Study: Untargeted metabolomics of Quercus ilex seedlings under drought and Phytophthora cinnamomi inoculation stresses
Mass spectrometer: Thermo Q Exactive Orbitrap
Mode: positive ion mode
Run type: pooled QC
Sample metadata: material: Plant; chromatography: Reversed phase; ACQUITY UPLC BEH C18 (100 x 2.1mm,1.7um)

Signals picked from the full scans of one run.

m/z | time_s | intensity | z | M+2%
341.266 | 451 | 2.1e6 | 1 | -
188.201 | 453 | 2.5e6 | 1 | -
163.039 | 453 | 2.2e6 | - | -
181.049 | 453 | 2.0e6 | - | -
137.132 | 453 | 1.5e6 | 1 | -
177.054 | 453 | 9.3e6 | 1 | -
149.023 | 453 | 7.4e6 | 1 | -
223.096 | 453 | 6.5e6 | 1 | -
545.329 | 453 | 2.3e6 | 1 | -
501.230 | 453 | 1.4e6 | 1 | -
268.154 | 453 | 1.3e6 | - | -
531.277 | 453 | 1.7e6 | 1 | -
381.260 | 453 | 1.3e6 | 1 | -
139.054 | 454 | 1.4e6 | - | -
307.263 | 454 | 2.2e6 | 1 | -
758.035 | 455 | 2.5e6 | 2 | -
125.986 | 455 | 6.8e6 | - | -
253.179 | 455 | 1.5e6 | 1 | -
293.172 | 455 | 1.2e7 | 1 | -
235.169 | 455 | 2.6e6 | 1 | -
267.195 | 455 | 1.7e6 | 1 | -
334.222 | 455 | 1.4e6 | - | -
339.177 | 456 | 7.7e6 | 1 | -
547.214 | 456 | 5.3e6 | 1 | 6
193.158 | 456 | 2.8e6 | 1 | -
233.151 | 456 | 2.8e6 | 1 | -
423.235 | 456 | 5.3e6 | 1 | -
541.225 | 456 | 1.3e6 | 1 | -
203.179 | 456 | 8.6e6 | 1 | -
527.245 | 456 | 3.7e6 | 1 | -
585.193 | 456 | 1.9e6 | 1 | -
239.200 | 456 | 1.7e6 | 1 | -
221.190 | 457 | 3.2e6 | 1 | -
181.122 | 457 | 7.6e6 | 1 | -
147.117 | 457 | 1.8e6 | 1 | -
221.114 | 457 | 1.1e7 | 1 | -
199.133 | 457 | 5.5e6 | 1 | -
439.229 | 457 | 4.9e6 | 1 | -
219.174 | 457 | 2.3e6 | 1 | -
213.148 | 457 | 1.8e6 | - | -
201.163 | 458 | 2.3e6 | 1 | -
639.298 | 458 | 2.0e6 | 1 | -
369.169 | 458 | 1.4e6 | 1 | -
409.161 | 458 | 1.4e6 | 1 | -
683.266 | 459 | 1.8e6 | 1 | -
575.282 | 459 | 1.4e6 | 1 | -
529.262 | 459 | 1.3e6 | 1 | -
263.164 | 459 | 4.9e6 | 1 | -
491.224 | 459 | 1.8e6 | 1 | -
213.184 | 459 | 1.5e6 | - | -
195.174 | 460 | 2.6e6 | 1 | -
177.163 | 460 | 2.3e6 | - | -
515.283 | 460 | 1.8e6 | 1 | -
537.266 | 460 | 8.1e6 | 1 | -
545.328 | 460 | 1.9e6 | 1 | -
814.577 | 460 | 1.9e6 | 2 | -
345.154 | 460 | 1.6e6 | 1 | -
249.146 | 461 | 1.4e6 | - | -
180.135 | 461 | 6.6e6 | 1 | -
763.162 | 461 | 1.3e6 | 1 | -
125.986 | 462 | 7.6e6 | - | -
223.130 | 463 | 1.3e6 | - | -
384.279 | 463 | 2.1e6 | - | -
277.177 | 463 | 3.1e6 | 1 | -
233.151 | 464 | 3.2e6 | 1 | -
175.148 | 464 | 1.6e6 | 1 | -
459.219 | 465 | 1.3e6 | 1 | -
499.214 | 466 | 1.4e6 | 1 | -
423.235 | 466 | 4.7e6 | 1 | -
203.179 | 466 | 5.2e6 | 1 | -
279.193 | 466 | 3.5e6 | 1 | -
555.277 | 466 | 3.2e6 | 1 | -
455.224 | 466 | 1.9e6 | 1 | -
327.289 | 467 | 2.7e6 | 1 | -
309.278 | 467 | 1.6e6 | 1 | -
363.310 | 467 | 4.3e6 | 1 | -
291.268 | 467 | 2.8e6 | 1 | -
345.299 | 467 | 1.7e6 | 1 | -
545.329 | 468 | 1.6e6 | - | -
475.193 | 468 | 6.4e6 | 1 | 4
535.250 | 468 | 1.4e6 | 1 | -
763.162 | 469 | 1.4e6 | 1 | -
245.151 | 469 | 1.8e6 | 1 | -
268.188 | 469 | 1.6e6 | 1 | -
231.135 | 471 | 3.0e6 | 1 | -
251.125 | 471 | 1.1e7 | 1 | -
227.104 | 471 | 2.6e6 | 1 | -
165.127 | 471 | 2.3e6 | 1 | -
257.174 | 471 | 2.2e6 | 1 | -
243.159 | 471 | 2.1e6 | 1 | -
147.117 | 471 | 1.6e6 | - | -
235.166 | 472 | 2.7e6 | - | -
529.334 | 473 | 2.9e6 | 1 | -
244.190 | 473 | 1.2e7 | 1 | -
226.180 | 473 | 8.2e6 | 1 | -
227.164 | 473 | 1.3e6 | - | -
351.214 | 473 | 4.0e6 | 1 | -
527.245 | 474 | 5.6e6 | 1 | 5
229.179 | 474 | 4.4e6 | 1 | -
251.161 | 474 | 4.4e6 | 1 | -
182.023 | 475 | 1.5e6 | - | -
381.057 | 475 | 3.3e6 | 1 | -
359.075 | 475 | 3.3e6 | 1 | -
315.193 | 475 | 2.4e6 | 1 | -
293.211 | 475 | 1.4e6 | 1 | -
489.357 | 476 | 1.7e6 | 1 | -
251.125 | 477 | 1.9e6 | 1 | -
165.127 | 477 | 1.8e6 | 1 | -
279.093 | 477 | 1.4e6 | 1 | -
313.141 | 477 | 1.4e6 | 1 | -
673.391 | 477 | 8.9e6 | 1 | 9
250.177 | 477 | 8.7e6 | 1 | -
453.336 | 478 | 4.3e6 | 1 | -
517.240 | 478 | 2.9e6 | 1 | -
249.146 | 478 | 2.1e6 | 1 | -
277.177 | 479 | 5.4e6 | 1 | -
255.195 | 479 | 1.4e6 | 1 | -
423.235 | 480 | 3.7e6 | 1 | -
203.179 | 480 | 3.8e6 | 1 | -
221.190 | 480 | 2.3e6 | 1 | -
241.141 | 480 | 1.4e6 | - | -
193.158 | 480 | 3.3e6 | 1 | -
539.282 | 480 | 2.1e6 | 1 | -
233.151 | 481 | 4.1e6 | 1 | -
521.271 | 483 | 3.1e6 | 1 | -
367.281 | 483 | 4.2e6 | 1 | -
819.449 | 483 | 3.4e6 | 1 | 13
279.193 | 483 | 2.5e6 | - | -
453.335 | 483 | 3.2e6 | 1 | -
239.125 | 483 | 1.7e6 | 1 | -
277.177 | 484 | 7.2e6 | 1 | -
531.349 | 484 | 5.3e6 | 1 | 5
805.173 | 484 | 2.3e6 | 1 | 16
783.191 | 484 | 2.3e6 | 1 | 16
255.195 | 484 | 2.1e6 | 1 | -
421.219 | 484 | 1.3e6 | 1 | -
501.209 | 485 | 1.7e6 | 1 | -
235.166 | 485 | 2.3e6 | - | -
383.276 | 486 | 9.6e6 | 1 | -
537.266 | 486 | 4.8e6 | 1 | -
307.263 | 486 | 1.8e6 | 1 | -
409.161 | 487 | 1.6e6 | 1 | -
689.386 | 487 | 1.6e6 | 1 | 12
385.292 | 488 | 3.0e6 | 1 | -
379.245 | 489 | 1.6e6 | 1 | -
263.056 | 489 | 6.3e6 | - | -
184.985 | 489 | 2.5e6 | - | -
125.986 | 490 | 8.3e6 | - | -
259.166 | 490 | 1.4e6 | 1 | -
355.245 | 490 | 5.0e6 | 1 | -
333.263 | 490 | 4.0e6 | 1 | -
237.185 | 490 | 2.9e6 | 1 | -
223.063 | 491 | 2.8e6 | - | -
671.375 | 491 | 4.3e6 | 1 | -
531.350 | 491 | 5.5e6 | 1 | -
527.246 | 491 | 2.5e6 | 1 | -
529.334 | 492 | 4.8e6 | 1 | -
353.229 | 492 | 3.4e6 | 1 | -
451.320 | 492 | 2.5e6 | 1 | -
668.436 | 492 | 3.6e6 | 1 | 9
557.292 | 492 | 2.3e6 | 1 | -
341.266 | 492 | 2.0e6 | 1 | -
251.059 | 492 | 1.8e6 | 1 | -
489.357 | 492 | 5.2e6 | 1 | 7
541.298 | 492 | 1.3e6 | 1 | -
205.158 | 493 | 3.1e6 | 1 | -
471.346 | 493 | 1.7e6 | 1 | -
231.135 | 493 | 1.6e6 | 1 | -
261.182 | 493 | 3.8e6 | 1 | -
383.276 | 494 | 1.1e7 | 1 | -
325.273 | 494 | 1.9e6 | 1 | -
279.193 | 495 | 2.3e6 | 1 | -
513.230 | 495 | 4.4e6 | 1 | 6
276.268 | 496 | 8.6e6 | 1 | -
259.094 | 496 | 2.2e6 | 1 | -
125.986 | 497 | 8.8e6 | - | -
203.179 | 497 | 6.8e6 | 1 | -
193.158 | 498 | 1.5e6 | 1 | -
251.161 | 498 | 2.8e6 | 1 | -
261.182 | 498 | 1.7e6 | 1 | -
211.169 | 498 | 1.5e6 | 1 | -
531.350 | 499 | 4.3e6 | 1 | 5
555.277 | 501 | 5.1e6 | 1 | -
221.190 | 501 | 1.3e6 | 1 | -
255.156 | 502 | 1.7e6 | 1 | -
311.219 | 502 | 1.6e6 | 1 | -
367.281 | 503 | 1.1e7 | 1 | 2
529.334 | 505 | 4.9e6 | 1 | -
249.146 | 505 | 3.8e6 | 1 | -
309.278 | 505 | 1.4e6 | 1 | -
273.153 | 505 | 1.3e6 | 2 | -
291.268 | 506 | 1.5e6 | 1 | -
537.266 | 506 | 1.7e6 | 1 | -
249.109 | 506 | 2.4e6 | 1 | -
341.266 | 507 | 2.6e6 | 1 | -
381.260 | 507 | 1.5e6 | 1 | -
847.183 | 508 | 7.4e6 | 1 | 16
825.201 | 508 | 5.7e6 | 1 | 13
432.078 | 508 | 1.6e6 | 2 | -
365.163 | 508 | 1.6e6 | 1 | -
299.161 | 508 | 1.4e6 | 1 | -
161.096 | 508 | 2.9e6 | 1 | -
165.054 | 508 | 2.3e6 | 1 | -
425.250 | 508 | 2.1e6 | 1 | -
203.106 | 508 | 1.8e6 | 1 | -
279.099 | 508 | 1.7e6 | 1 | -
191.143 | 509 | 2.7e6 | 1 | -
213.125 | 509 | 1.5e6 | 1 | -
437.193 | 509 | 9.2e6 | 1 | 4
415.211 | 509 | 3.0e6 | 1 | -
432.237 | 509 | 1.5e6 | 1 | -
521.271 | 510 | 2.4e6 | 1 | -
123.117 | 511 | 3.6e6 | 1 | -
253.074 | 511 | 2.9e6 | 1 | -
275.200 | 511 | 2.1e6 | 1 | -
673.391 | 511 | 3.1e6 | 1 | 11
181.122 | 512 | 2.0e6 | 1 | -
497.214 | 512 | 1.6e6 | 1 | -
245.114 | 512 | 1.1e7 | 1 | -
105.033 | 512 | 3.0e6 | 1 | -
167.070 | 512 | 1.5e6 | - | -
293.283 | 513 | 2.4e6 | 1 | -
347.315 | 513 | 1.6e6 | 1 | -
259.166 | 514 | 1.4e6 | 1 | -
275.161 | 515 | 2.2e6 | 1 | -
365.266 | 515 | 1.9e6 | - | -
125.986 | 515 | 9.3e6 | - | -
337.067 | 515 | 1.4e6 | 1 | -
140.068 | 516 | 2.0e6 | - | -
555.277 | 517 | 5.3e6 | 1 | 5
253.141 | 517 | 3.1e6 | 1 | -
527.318 | 517 | 2.9e6 | 1 | -
286.125 | 517 | 1.4e6 | 2 | -
205.195 | 517 | 1.3e6 | 1 | -
847.183 | 517 | 4.8e6 | 1 | 14
825.201 | 517 | 4.1e6 | 1 | 14
274.274 | 517 | 1.9e6 | 1 | -
432.078 | 517 | 1.5e6 | 2 | -
129.127 | 517 | 1.4e6 | - | -
299.161 | 518 | 6.8e6 | 1 | -
221.117 | 518 | 2.6e6 | 1 | -
277.179 | 518 | 1.5e6 | 1 | -
199.169 | 519 | 2.7e6 | 1 | -
111.117 | 519 | 1.9e6 | - | -
261.182 | 520 | 1.0e7 | 1 | -
221.190 | 520 | 2.1e6 | 1 | -
553.261 | 521 | 1.3e6 | 1 | -
290.284 | 521 | 3.3e6 | 1 | -
125.986 | 522 | 8.5e6 | 1 | -
172.169 | 522 | 3.3e6 | 1 | -
263.198 | 522 | 2.6e6 | 1 | -
121.017 | 522 | 2.1e6 | - | -
194.151 | 522 | 1.7e6 | 1 | -
527.245 | 522 | 6.2e6 | 1 | 5
118.979 | 522 | 6.8e6 | 1 | -
130.987 | 522 | 3.0e6 | - | -
127.979 | 522 | 1.7e6 | - | -
309.278 | 522 | 1.5e6 | 1 | -
369.297 | 523 | 8.8e6 | 1 | -
673.391 | 523 | 2.9e6 | 1 | 7
141.958 | 523 | 1.6e6 | - | -
135.080 | 524 | 2.2e6 | 1 | -
79.075 | 524 | 1.9e6 | - | -
347.315 | 524 | 1.5e6 | 1 | -
488.300 | 524 | 1.5e6 | 1 | -
135.080 | 525 | 4.2e6 | 1 | -
499.163 | 525 | 4.1e6 | 1 | -
846.441 | 525 | 3.5e6 | 1 | 17
867.370 | 525 | 3.0e6 | 1 | 23
444.237 | 525 | 1.7e6 | - | -
247.596 | 525 | 1.7e6 | 2 | -
299.148 | 525 | 1.4e6 | - | -
243.096 | 525 | 7.7e6 | 2 | -
474.284 | 525 | 7.3e6 | 1 | 6
460.269 | 525 | 6.0e6 | 1 | 6
119.085 | 525 | 5.2e6 | 1 | -
281.138 | 525 | 3.0e6 | 1 | -
227.082 | 525 | 1.9e6 | 2 | -
236.088 | 525 | 1.5e6 | 2 | -
483.248 | 525 | 3.9e6 | 1 | -
200.237 | 526 | 9.7e6 | 1 | -
446.253 | 526 | 5.5e6 | 1 | -
476.264 | 526 | 3.6e6 | 1 | -
462.248 | 526 | 1.7e6 | 1 | -
423.235 | 527 | 1.8e6 | 1 | -
469.331 | 528 | 1.8e6 | 1 | -
817.433 | 528 | 3.9e6 | 1 | -
487.341 | 528 | 1.7e6 | 1 | -
125.986 | 529 | 8.1e6 | - | -
459.488 | 529 | 2.1e6 | 1 | -
252.229 | 529 | 1.8e6 | 1 | -
249.146 | 529 | 2.7e6 | 1 | -
227.164 | 529 | 1.7e6 | 1 | -
419.240 | 529 | 1.6e6 | 1 | -
263.198 | 529 | 2.4e6 | 1 | -
521.271 | 530 | 5.0e6 | 1 | -
359.219 | 530 | 2.1e6 | 1 | -
814.493 | 530 | 3.2e6 | 1 | 15
309.278 | 530 | 1.7e6 | 1 | -
513.339 | 530 | 1.6e6 | 1 | -
239.200 | 530 | 1.4e6 | 1 | -
291.268 | 530 | 1.3e6 | 1 | -
489.357 | 531 | 1.1e7 | 1 | 6
296.219 | 531 | 9.5e6 | 1 | -
471.346 | 531 | 7.2e6 | 1 | 7
635.414 | 531 | 5.5e6 | 1 | 10
228.195 | 531 | 4.0e6 | 1 | -
881.419 | 531 | 3.6e6 | 1 | 14
261.182 | 531 | 2.9e6 | 1 | -
797.467 | 531 | 2.8e6 | 1 | 15
205.158 | 531 | 2.0e6 | 1 | -
468.329 | 531 | 1.6e6 | - | -
511.339 | 531 | 1.3e6 | - | -
819.951 | 531 | 2.0e6 | 1 | -
297.182 | 532 | 1.8e6 | 1 | -
173.985 | 533 | 2.7e6 | - | -
125.986 | 533 | 8.2e6 | - | -
90.976 | 534 | 2.7e6 | - | -
817.433 | 534 | 2.6e6 | 1 | -
487.341 | 535 | 1.6e6 | 1 | -
469.331 | 535 | 1.6e6 | 1 | -
249.182 | 536 | 3.5e6 | 1 | -
435.325 | 536 | 1.3e6 | 1 | -
489.357 | 536 | 1.1e7 | 1 | 7
294.206 | 536 | 8.1e6 | 1 | -
221.117 | 536 | 7.5e6 | 1 | -
471.346 | 536 | 7.0e6 | 1 | 6
539.282 | 536 | 5.4e6 | 1 | 7
635.414 | 536 | 5.1e6 | 1 | 9
814.494 | 536 | 3.6e6 | 1 | 12
881.419 | 536 | 3.6e6 | 1 | 16
671.375 | 536 | 2.5e6 | 1 | -
797.467 | 536 | 2.4e6 | 1 | 17
277.179 | 536 | 2.2e6 | 1 | -
819.951 | 536 | 1.7e6 | 1 | -
203.106 | 536 | 1.6e6 | - | -
161.096 | 536 | 1.4e6 | - | -
537.266 | 537 | 9.6e6 | 1 | -
325.271 | 537 | 2.8e6 | 1 | -
532.311 | 537 | 1.5e6 | 1 | -
513.339 | 537 | 2.0e6 | 1 | -
203.179 | 537 | 3.5e6 | 1 | -
241.177 | 537 | 1.5e6 | 1 | -
74.096 | 537 | 3.3e6 | - | -
354.284 | 538 | 4.3e6 | 1 | -
453.167 | 538 | 2.1e6 | 1 | -
134.996 | 538 | 9.4e6 | - | -
359.240 | 538 | 7.2e6 | 1 | -
415.211 | 538 | 4.8e6 | 1 | -
149.096 | 538 | 4.0e6 | 1 | -
88.112 | 538 | 1.4e6 | - | -
125.986 | 539 | 7.8e6 | - | -
657.396 | 540 | 5.9e6 | 1 | 11
101.008 | 540 | 2.5e6 | - | -
125.986 | 540 | 7.4e6 | - | -
735.361 | 540 | 2.0e6 | 1 | -
668.435 | 540 | 1.5e6 | 1 | -
76.074 | 540 | 4.0e6 | - | -
553.298 | 541 | 1.7e6 | 1 | -
303.194 | 541 | 1.4e6 | - | -
91.052 | 541 | 4.8e6 | 1 | -
87.080 | 541 | 3.0e6 | 1 | -
134.096 | 541 | 2.3e6 | 1 | -
306.833 | 541 | 1.9e6 | - | -
301.797 | 541 | 1.8e6 | - | -
76.074 | 541 | 4.5e6 | - | -
212.237 | 541 | 4.2e6 | 1 | -
721.585 | 541 | 4.0e6 | 1 | -
249.182 | 541 | 3.8e6 | 1 | -
76.324 | 541 | 1.6e6 | - | -
91.053 | 542 | 5.1e6 | 1 | -
301.805 | 542 | 2.8e6 | - | -
671.375 | 542 | 5.7e6 | 1 | -
306.825 | 542 | 3.2e6 | - | -
351.229 | 542 | 2.3e6 | 1 | 34
98.984 | 543 | 9.8e6 | - | -
150.015 | 543 | 3.2e6 | - | -
333.203 | 543 | 2.9e6 | 1 | -
373.210 | 543 | 2.2e6 | 1 | 35
361.294 | 543 | 1.3e6 | - | -
383.276 | 543 | 5.0e6 | 1 | -
241.177 | 543 | 2.8e6 | - | -
263.198 | 543 | 4.3e6 | 1 | -
437.193 | 543 | 1.4e6 | 1 | -
241.216 | 544 | 2.1e6 | 1 | -
292.224 | 544 | 1.8e6 | 1 | -
489.356 | 545 | 3.2e6 | 1 | -
453.335 | 545 | 7.1e6 | 1 | 5
471.346 | 545 | 2.0e6 | 1 | -
735.362 | 545 | 1.7e6 | 1 | 13
272.258 | 546 | 1.9e6 | 1 | -
367.281 | 546 | 1.9e6 | 1 | -
539.282 | 546 | 3.2e6 | 1 | 6
803.454 | 547 | 2.4e6 | 1 | 12
553.297 | 547 | 2.3e6 | 1 | -
269.172 | 547 | 1.5e6 | 1 | 22
140.068 | 547 | 2.2e6 | - | -
235.169 | 548 | 5.7e6 | 1 | -
290.284 | 548 | 5.5e6 | 1 | -
337.074 | 549 | 2.7e6 | 1 | 15
